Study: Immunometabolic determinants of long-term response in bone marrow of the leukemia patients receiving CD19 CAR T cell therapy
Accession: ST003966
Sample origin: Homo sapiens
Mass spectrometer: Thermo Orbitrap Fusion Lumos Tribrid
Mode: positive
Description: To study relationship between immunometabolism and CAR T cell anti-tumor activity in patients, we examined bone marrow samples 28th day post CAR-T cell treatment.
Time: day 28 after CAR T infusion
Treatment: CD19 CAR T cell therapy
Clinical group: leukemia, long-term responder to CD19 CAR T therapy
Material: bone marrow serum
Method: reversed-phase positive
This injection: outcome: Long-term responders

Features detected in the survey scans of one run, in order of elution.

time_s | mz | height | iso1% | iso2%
328 | 162.998 | 3.1e6 | - | -
328 | 158.003 | 2.0e6 | - | -
328 | 125.986 | 1.6e6 | - | -
328 | 149.966 | 1.2e6 | - | -
329 | 140.982 | 2.0e6 | - | -
329 | 130.008 | 8.6e5 | - | -
329 | 167.081 | 8.5e5 | - | -
329 | 151.096 | 6.6e5 | - | -
330 | 379.711 | 2.2e6 | 37 | -
331 | 140.982 | 1.9e6 | - | -
331 | 130.966 | 6.8e5 | - | -
333 | 113.964 | 2.2e6 | 3 | -
333 | 130.008 | 8.7e5 | - | -
334 | 220.118 | 8.9e5 | - | -
334 | 130.966 | 7.0e5 | - | -
335 | 141.959 | 1.2e6 | - | -
335 | 126.136 | 9.1e5 | - | -
336 | 279.134 | 8.4e5 | 16 | -
336 | 485.358 | 5.8e5 | - | -
337 | 195.123 | 4.9e6 | - | -
337 | 173.129 | 1.6e6 | 8 | -
337 | 243.183 | 1.1e6 | 30 | -
337 | 141.959 | 1.1e6 | - | -
338 | 302.197 | 3.9e6 | 15 | -
338 | 153.998 | 1.6e6 | - | -
338 | 146.118 | 6.7e5 | - | -
340 | 141.959 | 1.1e6 | - | -
340 | 376.233 | 8.2e5 | - | -
340 | 125.986 | 1.5e6 | 4 | -
340 | 139.987 | 5.8e5 | - | -
341 | 304.155 | 7.2e5 | 24 | -
342 | 217.105 | 3.2e6 | - | -
342 | 464.212 | 1.3e6 | 77 | -
342 | 130.966 | 7.5e5 | - | -
342 | 240.181 | 6.8e5 | - | -
343 | 128.951 | 1.3e6 | - | -
343 | 258.170 | 6.0e5 | - | -
344 | 243.183 | 3.7e6 | 29 | -
344 | 199.008 | 1.2e6 | - | -
344 | 157.084 | 1.1e6 | - | -
344 | 485.358 | 8.5e5 | 35 | -
344 | 302.196 | 6.8e5 | - | -
344 | 240.035 | 6.0e5 | - | -
345 | 141.959 | 1.0e6 | - | -
345 | 142.065 | 1.7e6 | 15 | -
345 | 126.136 | 9.9e5 | - | -
345 | 130.008 | 7.4e5 | - | -
345 | 265.578 | 6.1e5 | - | -
346 | 409.187 | 4.8e6 | 29 | -
346 | 143.073 | 4.8e6 | 4 | -
346 | 944.358 | 3.8e6 | 41 | 12
346 | 117.057 | 3.6e6 | - | -
346 | 227.079 | 2.6e6 | - | -
346 | 115.054 | 2.4e6 | - | -
346 | 206.094 | 2.1e6 | - | -
346 | 657.194 | 1.8e6 | - | -
346 | 471.114 | 1.4e6 | 24 | 21
346 | 470.247 | 1.0e6 | - | -
346 | 472.683 | 9.9e5 | 44 | -
346 | 470.498 | 6.8e5 | - | -
346 | 313.030 | 6.6e5 | - | -
346 | 491.656 | 6.1e5 | - | -
346 | 117.070 | 5.6e5 | - | -
346 | 160.076 | 2.6e6 | 13 | -
346 | 367.150 | 1.6e6 | 18 | -
346 | 447.134 | 8.8e5 | - | -
346 | 178.289 | 8.3e5 | - | -
346 | 221.092 | 8.2e5 | - | -
346 | 157.076 | 7.7e5 | - | -
346 | 289.050 | 7.1e5 | - | -
346 | 285.035 | 7.0e5 | - | -
346 | 188.998 | 6.5e5 | - | -
346 | 116.966 | 6.2e5 | - | -
346 | 469.997 | 5.8e5 | - | -
347 | 346.222 | 1.3e6 | - | -
347 | 221.170 | 9.9e5 | - | -
348 | 130.966 | 6.4e5 | - | -
348 | 126.091 | 2.2e6 | 8 | -
348 | 130.008 | 7.3e5 | - | -
348 | 207.110 | 7.0e5 | - | -
349 | 141.959 | 8.9e5 | - | -
350 | 137.987 | 2.3e6 | - | -
350 | 140.982 | 1.4e6 | - | -
350 | 126.136 | 9.3e5 | - | -
351 | 281.113 | 2.4e6 | 13 | -
351 | 170.118 | 2.0e6 | - | -
351 | 128.951 | 1.1e6 | - | -
351 | 139.987 | 5.8e5 | - | -
352 | 119.085 | 7.8e5 | - | -
352 | 384.772 | 6.0e5 | - | -
353 | 119.085 | 4.0e6 | - | -
353 | 155.107 | 3.1e6 | 9 | -
353 | 109.101 | 1.6e6 | - | -
353 | 194.115 | 1.4e6 | - | -
353 | 136.112 | 9.9e5 | - | -
353 | 173.130 | 7.1e5 | - | -
353 | 318.170 | 6.2e5 | - | -
354 | 334.186 | 2.6e6 | 14 | -
355 | 130.008 | 8.4e5 | - | -
355 | 130.966 | 7.0e5 | - | -
